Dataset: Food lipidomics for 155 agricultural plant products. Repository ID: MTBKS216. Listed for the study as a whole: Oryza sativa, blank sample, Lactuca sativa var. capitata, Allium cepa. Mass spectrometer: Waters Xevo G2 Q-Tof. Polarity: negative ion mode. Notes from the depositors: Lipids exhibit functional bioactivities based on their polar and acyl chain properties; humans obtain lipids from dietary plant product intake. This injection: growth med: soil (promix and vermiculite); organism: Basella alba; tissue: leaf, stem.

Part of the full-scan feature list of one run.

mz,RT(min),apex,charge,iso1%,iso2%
187.941,10.36,2.3e2,-,-,-
430.631,10.37,2.7e2,-,-,-
142.885,10.37,5.4e2,-,-,-
144.881,10.38,4.3e2,-,-,-
697.471,10.38,3.4e2,-,-,-
146.964,10.38,3.2e2,-,-,-
428.627,10.39,3.0e2,-,-,-
144.888,10.39,4.7e2,-,-,-
758.454,10.39,2.6e2,-,-,-
672.470,10.40,4.0e2,-,-,-
201.959,10.40,2.2e2,-,-,-
123.056,10.41,4.5e2,-,-,-
693.453,10.41,4.3e2,-,-,-
120.052,10.41,2.9e2,-,-,-
221.845,10.41,2.7e2,-,-,-
107.025,10.41,2.2e2,-,-,-
197.811,10.41,4.6e2,-,-,-
197.807,10.42,6.2e2,-,-,-
195.811,10.42,5.4e2,-,-,-
299.206,10.42,4.6e2,-,-,-
691.435,10.42,3.8e2,1,54,-
695.458,10.42,2.8e2,-,-,-
124.049,10.43,3.4e2,-,-,-
733.442,10.43,2.2e2,-,-,-
693.445,10.43,6.9e2,1,45,-
136.050,10.44,3.2e2,-,-,-
732.443,10.44,3.1e2,-,-,-
938.543,10.44,3.0e2,-,-,-
322.711,10.45,3.7e2,-,-,-
142.882,10.45,2.5e2,-,-,-
146.967,10.45,4.2e2,-,-,-
101.932,10.45,2.5e2,-,-,-
121.040,10.45,2.4e2,-,-,-
299.201,10.46,5.7e2,-,-,-
697.480,10.46,3.2e2,-,-,-
670.453,10.46,5.6e2,-,-,-
937.535,10.46,3.9e2,-,-,-
106.037,10.46,2.3e2,-,-,-
322.716,10.47,3.3e2,-,-,-
693.470,10.47,2.1e2,-,-,-
221.844,10.48,3.2e2,-,-,-
197.807,10.48,7.6e2,-,-,-
134.034,10.48,5.5e2,-,-,-
300.202,10.48,3.8e2,-,-,-
672.461,10.48,3.7e2,-,-,-
697.490,10.48,3.4e2,-,-,-
695.465,10.49,5.3e2,1,39,-
282.914,10.49,2.3e2,-,-,-
148.049,10.49,3.3e2,-,-,-
121.038,10.50,3.4e2,-,-,-
695.474,10.51,5.2e2,-,-,-
320.719,10.51,2.6e2,-,-,-
144.883,10.51,4.0e2,-,-,-
148.052,10.52,4.2e2,-,-,-
142.885,10.53,2.8e2,-,-,-
288.751,10.53,2.6e2,-,-,-
696.480,10.53,2.6e2,-,-,-
162.841,10.53,2.1e2,-,-,-
937.539,10.53,4.4e2,-,-,-
697.476,10.53,3.3e2,-,-,-
106.039,10.54,2.2e2,-,-,-
693.450,10.54,6.1e2,1,43,-
672.468,10.54,3.6e2,-,-,-
197.809,10.55,6.9e2,-,-,-
754.431,10.55,2.4e2,-,-,-
937.524,10.55,3.9e2,-,-,-
485.285,10.56,2.7e2,-,-,-
697.483,10.56,4.6e2,-,-,-
144.880,10.56,4.2e2,-,-,-
670.463,10.56,3.5e2,-,-,-
938.544,10.56,3.1e2,-,-,-
199.806,10.57,4.8e2,-,-,-
195.813,10.57,4.6e2,-,-,-
121.039,10.57,2.3e2,-,-,-
124.052,10.57,2.2e2,-,-,-
732.448,10.58,4.0e2,-,-,-
695.469,10.58,5.6e2,-,-,-
299.204,10.58,7.1e2,-,-,-
320.717,10.58,3.8e2,-,-,-
134.894,10.59,4.5e2,-,-,-
696.469,10.59,2.5e2,-,-,-
106.039,10.59,2.4e2,-,-,-
951.526,10.60,2.4e2,-,-,-
195.810,10.60,4.3e2,-,-,-
691.436,10.61,6.6e2,1,34,-
144.884,10.61,6.0e2,-,-,-
322.718,10.61,5.3e2,-,-,-
695.458,10.61,5.2e2,-,-,-
197.805,10.62,4.8e2,-,-,-
106.037,10.62,4.3e2,-,-,-
124.052,10.63,2.8e2,-,-,-
694.468,10.63,2.3e2,-,-,-
123.057,10.63,2.3e2,-,-,-
101.932,10.63,2.2e2,-,-,-
159.977,10.63,2.4e2,-,-,-
134.040,10.63,2.1e2,-,-,-
691.441,10.64,4.5e2,-,-,-
672.468,10.64,3.9e2,-,-,-
734.457,10.65,4.9e2,-,-,-
102.932,10.65,2.8e2,-,-,-
937.534,10.66,6.2e2,-,-,-
952.526,10.66,3.4e2,-,-,-
754.428,10.66,2.2e2,-,-,-
299.202,10.66,4.2e2,-,-,-
693.456,10.67,5.2e2,1,52,-
127.053,10.67,2.2e2,-,-,-
146.965,10.68,3.8e2,-,-,-
219.844,10.68,3.9e2,-,-,-
320.718,10.68,3.5e2,-,-,-
123.058,10.68,3.2e2,-,-,-
698.488,10.68,2.1e2,-,-,-
197.806,10.69,5.3e2,-,-,-
134.036,10.69,2.4e2,-,-,-
696.478,10.69,2.4e2,-,-,-
670.458,10.69,5.0e2,-,-,-
106.040,10.69,3.6e2,-,-,-
243.903,10.69,2.3e2,-,-,-
670.449,10.70,5.2e2,-,-,-
158.891,10.70,2.5e2,-,-,-
695.463,10.71,4.8e2,-,-,-
697.490,10.71,2.9e2,-,-,-
182.856,10.71,2.3e2,-,-,-
691.429,10.71,4.9e2,-,-,-
144.884,10.71,3.0e2,-,-,-
221.844,10.71,2.3e2,-,-,-
101.931,10.72,3.5e2,-,-,-
732.452,10.72,2.6e2,-,-,-
180.841,10.72,7.5e2,-,-,-
322.710,10.72,3.4e2,-,-,-
754.425,10.73,2.5e2,-,-,-
696.466,10.73,3.7e2,-,-,-
219.841,10.74,3.2e2,-,-,-
699.497,10.74,2.4e2,-,-,-
939.538,10.74,2.2e2,-,-,-
142.881,10.75,3.4e2,-,-,-
299.202,10.76,7.5e2,-,-,-
937.535,10.76,3.7e2,-,-,-
243.898,10.77,2.5e2,-,-,-
124.053,10.77,2.4e2,-,-,-
257.825,10.78,4.1e2,-,-,-
159.978,10.78,2.3e2,-,-,-
199.808,10.78,2.3e2,-,-,-
693.444,10.79,6.9e2,-,-,-
691.427,10.79,3.8e2,-,-,-
219.847,10.79,3.5e2,-,-,-
110.038,10.79,2.1e2,-,-,-
672.473,10.80,4.7e2,-,-,-
492.113,10.80,2.1e2,-,-,-
146.968,10.80,4.7e2,-,-,-
160.845,10.80,2.3e2,-,-,-
255.823,10.80,2.5e2,-,-,-
142.883,10.80,2.4e2,-,-,-
187.941,10.81,3.5e2,-,-,-
139.010,10.81,2.6e2,-,-,-
136.052,10.81,2.3e2,-,-,-
691.437,10.82,2.9e2,-,-,-
732.452,10.82,2.7e2,-,-,-
124.050,10.82,2.2e2,-,-,-
243.954,10.82,2.3e2,-,-,-
261.894,10.82,2.3e2,-,-,-
756.446,10.83,3.8e2,-,-,-
320.716,10.83,3.5e2,-,-,-
693.452,10.83,6.2e2,-,-,-
672.463,10.83,3.8e2,-,-,-
938.532,10.83,2.4e2,-,-,-
144.882,10.84,5.4e2,-,-,-
691.422,10.84,4.5e2,-,-,-
937.542,10.85,2.6e2,-,-,-
754.430,10.85,2.3e2,-,-,-
257.817,10.85,2.6e2,-,-,-
123.058,10.85,2.8e2,-,-,-
732.440,10.85,2.5e2,-,-,-
696.468,10.86,2.2e2,-,-,-
322.714,10.87,4.2e2,-,-,-
673.485,10.88,2.9e2,-,-,-
695.469,10.88,4.2e2,-,-,-
148.051,10.88,2.6e2,-,-,-
125.036,10.88,2.1e2,-,-,-
299.207,10.88,6.0e2,-,-,-
756.440,10.89,2.8e2,-,-,-
691.432,10.90,5.1e2,-,-,-
732.432,10.90,2.4e2,1,64,-
219.846,10.92,3.5e2,-,-,-
320.714,10.92,2.7e2,-,-,-
951.509,10.92,2.2e2,-,-,-
938.535,10.92,3.1e2,-,-,-
101.933,10.92,2.3e2,-,-,-
732.445,10.93,2.4e2,-,-,-
199.804,10.93,3.5e2,-,-,-
670.461,10.93,4.6e2,-,-,-
257.823,10.93,2.3e2,-,-,-
123.056,10.94,3.6e2,-,-,-
757.465,10.94,3.0e2,-,-,-
694.445,10.94,2.4e2,-,-,-
191.859,10.95,2.5e2,-,-,-
142.881,10.95,2.5e2,-,-,-
320.718,10.95,6.9e2,-,-,-
144.885,10.95,3.6e2,-,-,-
952.519,10.95,2.4e2,-,-,-
146.964,10.96,5.8e2,-,-,-
199.809,10.96,3.9e2,-,-,-
756.441,10.96,3.0e2,-,-,-
322.719,10.97,3.4e2,-,-,-
130.044,10.97,2.1e2,-,-,-
695.473,10.97,6.2e2,-,-,-
144.882,10.97,5.4e2,-,-,-
159.971,10.97,2.2e2,-,-,-
697.488,10.98,4.2e2,-,-,-
694.464,10.98,2.7e2,-,-,-
699.500,10.98,2.3e2,-,-,-
121.032,10.99,5.0e2,-,-,-
299.201,10.99,6.0e2,-,-,-
691.441,10.99,4.5e2,-,-,-
134.037,10.99,3.2e2,-,-,-
219.846,10.99,2.7e2,-,-,-
734.473,10.99,2.4e2,-,-,-
696.481,10.99,2.4e2,-,-,-
319.228,10.99,2.2e2,-,-,-
197.805,11.00,5.4e2,-,-,-
937.537,11.00,2.9e2,-,-,-
672.466,11.00,3.8e2,-,-,-
124.053,11.01,3.6e2,-,-,-
109.038,11.02,6.2e2,-,-,-
130.040,11.03,2.4e2,-,-,-
197.809,11.03,5.7e2,-,-,-
320.719,11.03,4.5e2,-,-,-
732.437,11.03,2.9e2,1,32,-
146.968,11.04,4.4e2,-,-,-
756.442,11.05,3.3e2,-,-,-
322.719,11.05,3.7e2,-,-,-
142.885,11.05,3.0e2,-,-,-
124.057,11.05,2.5e2,-,-,-
299.203,11.06,6.6e2,1,20,-
670.451,11.06,5.8e2,-,-,-
697.473,11.07,4.0e2,-,-,-
138.017,11.07,2.6e2,-,-,-
144.880,11.08,3.5e2,-,-,-
756.447,11.09,2.3e2,-,-,-
697.484,11.10,4.7e2,-,-,-
734.469,11.10,4.3e2,-,-,-
324.718,11.11,4.6e2,-,-,-
144.882,11.11,3.8e2,-,-,-
693.461,11.11,6.1e2,-,-,-
732.438,11.12,2.2e2,-,-,-
195.812,11.13,5.4e2,-,-,-
696.468,11.13,2.8e2,-,-,-
142.882,11.13,2.1e2,-,-,-
694.451,11.14,2.6e2,-,-,-
197.810,11.15,7.2e2,-,-,-
485.285,11.15,3.0e2,-,-,-
754.430,11.17,3.8e2,1,47,-
734.460,11.17,2.8e2,-,-,-
699.494,11.17,2.4e2,-,-,-
320.717,11.17,3.8e2,-,-,-
670.456,11.18,5.1e2,-,-,-
107.026,11.18,3.2e2,-,-,-
106.041,11.18,3.0e2,-,-,-
694.453,11.18,2.1e2,-,-,-
697.477,11.19,3.6e2,-,-,-
199.807,11.19,3.3e2,-,-,-
693.454,11.20,7.8e2,-,-,-
299.203,11.20,6.6e2,-,-,-
695.463,11.20,5.4e2,-,-,-
320.720,11.20,4.1e2,-,-,-
219.849,11.20,3.6e2,-,-,-
733.456,11.21,2.3e2,-,-,-
937.532,11.22,2.8e2,-,-,-
138.019,11.22,2.6e2,-,-,-
695.471,11.22,6.8e2,-,-,-
146.968,11.22,6.4e2,-,-,-
124.051,11.22,3.0e2,-,-,-
485.283,11.23,3.5e2,-,-,-
142.884,11.24,3.2e2,-,-,-
112.999,11.24,2.5e2,-,-,-
672.462,11.25,5.9e2,-,-,-
199.805,11.25,3.0e2,-,-,-
691.426,11.25,4.9e2,-,-,-
148.051,11.25,2.1e2,-,-,-
322.717,11.26,4.7e2,-,-,-
221.845,11.26,3.6e2,-,-,-
754.432,11.27,3.7e2,-,-,-
732.446,11.27,3.1e2,-,-,-
693.439,11.28,5.9e2,-,-,-
697.476,11.28,3.6e2,-,-,-
320.713,11.29,3.3e2,-,-,-
124.055,11.29,2.9e2,-,-,-
318.718,11.29,2.5e2,-,-,-
691.436,11.30,4.1e2,-,-,-
691.445,11.30,3.0e2,-,-,-
123.056,11.30,2.8e2,-,-,-
146.970,11.30,2.6e2,-,-,-
127.051,11.30,3.0e2,-,-,-
199.803,11.31,3.3e2,-,-,-
136.054,11.31,2.3e2,-,-,-
938.541,11.31,5.7e2,-,-,-
187.939,11.31,5.0e2,-,-,-
219.846,11.31,3.6e2,-,-,-
124.051,11.31,2.2e2,-,-,-
693.453,11.32,6.0e2,-,-,-
670.455,11.32,4.2e2,-,-,-
694.462,11.32,4.4e2,-,-,-
123.061,11.32,2.4e2,-,-,-
696.482,11.32,2.2e2,-,-,-
695.465,11.33,6.5e2,-,-,-
697.471,11.33,3.8e2,-,-,-
322.713,11.34,5.6e2,-,-,-
195.809,11.34,6.6e2,-,-,-
672.473,11.34,4.5e2,-,-,-
195.817,11.35,4.8e2,-,-,-
937.535,11.35,3.8e2,-,-,-
142.886,11.35,3.6e2,-,-,-
293.177,11.36,3.2e2,-,-,-
243.899,11.37,2.6e2,-,-,-
732.451,11.37,3.4e2,-,-,-
221.845,11.38,4.2e2,-,-,-
670.457,11.38,5.3e2,-,-,-
691.424,11.38,2.8e2,-,-,-
693.455,11.39,5.9e2,-,-,-
938.542,11.39,3.0e2,-,-,-
754.439,11.39,2.2e2,-,-,-
299.199,11.39,6.8e2,-,-,-
182.841,11.39,2.1e2,-,-,-
320.717,11.40,4.0e2,-,-,-
733.455,11.40,2.5e2,-,-,-
698.478,11.40,2.2e2,-,-,-
694.455,11.41,3.5e2,-,-,-
322.714,11.41,5.6e2,-,-,-
758.468,11.41,3.9e2,-,-,-
139.011,11.41,2.6e2,-,-,-
146.967,11.42,3.0e2,-,-,-
937.529,11.42,2.6e2,-,-,-
144.882,11.43,4.3e2,-,-,-
696.472,11.43,3.3e2,-,-,-
127.054,11.43,2.1e2,-,-,-
492.108,11.43,3.7e2,-,-,-
124.051,11.44,3.0e2,-,-,-
255.822,11.44,2.7e2,-,-,-
299.202,11.45,4.5e2,-,-,-
101.934,11.45,2.6e2,-,-,-
693.442,11.45,5.0e2,-,-,-
754.425,11.46,3.2e2,-,-,-
699.488,11.46,2.6e2,-,-,-
732.445,11.47,2.9e2,-,-,-
695.482,11.47,2.6e2,-,-,-
937.534,11.48,2.9e2,-,-,-
201.801,11.48,2.8e2,-,-,-
124.055,11.49,2.7e2,-,-,-
197.807,11.49,5.7e2,-,-,-
756.444,11.49,4.2e2,-,-,-
734.448,11.49,2.9e2,-,-,-
299.203,11.50,5.6e2,-,-,-
195.811,11.50,4.5e2,-,-,-
136.050,11.50,2.9e2,-,-,-
672.466,11.51,3.7e2,-,-,-
134.038,11.51,2.5e2,-,-,-
148.055,11.52,3.0e2,-,-,-
672.476,11.52,2.5e2,-,-,-
756.443,11.52,3.5e2,-,-,-
692.434,11.52,2.6e2,-,-,-
146.966,11.53,4.9e2,-,-,-
320.718,11.53,4.7e2,-,-,-
195.815,11.54,4.8e2,-,-,-
123.057,11.54,2.4e2,-,-,-
695.474,11.55,5.1e2,-,-,-
100.930,11.56,6.5e2,-,-,-
146.963,11.56,3.7e2,-,-,-
697.483,11.57,3.6e2,1,22,-
106.041,11.57,2.7e2,-,-,-
732.447,11.57,2.4e2,-,-,-
696.463,11.57,5.3e2,-,-,-
100.936,11.57,5.2e2,-,-,-
144.881,11.57,5.0e2,-,-,-
673.474,11.58,2.8e2,-,-,-
219.847,11.58,4.0e2,-,-,-
101.933,11.58,2.2e2,-,-,-
136.049,11.59,2.2e2,-,-,-
695.467,11.60,6.9e2,-,-,-
299.200,11.60,4.4e2,-,-,-
756.452,11.60,3.2e2,-,-,-
322.717,11.60,3.1e2,-,-,-
691.435,11.60,3.1e2,-,-,-
197.809,11.60,6.3e2,-,-,-
697.475,11.60,3.4e2,-,-,-
754.432,11.60,3.0e2,-,-,-
322.712,11.61,4.1e2,-,-,-
243.899,11.61,2.4e2,-,-,-
123.055,11.62,5.0e2,-,-,-
122.037,11.62,2.1e2,-,-,-
699.504,11.62,2.4e2,-,-,-
732.453,11.63,2.6e2,-,-,-
182.839,11.63,2.5e2,-,-,-
672.465,11.65,2.5e2,-,-,-
148.054,11.65,2.3e2,-,-,-
320.717,11.65,3.8e2,-,-,-
139.007,11.66,2.5e2,-,-,-
127.048,11.66,2.5e2,-,-,-
134.037,11.66,3.4e2,-,-,-
672.475,11.67,2.2e2,-,-,-
697.485,11.67,3.2e2,-,-,-
691.446,11.67,3.6e2,-,-,-
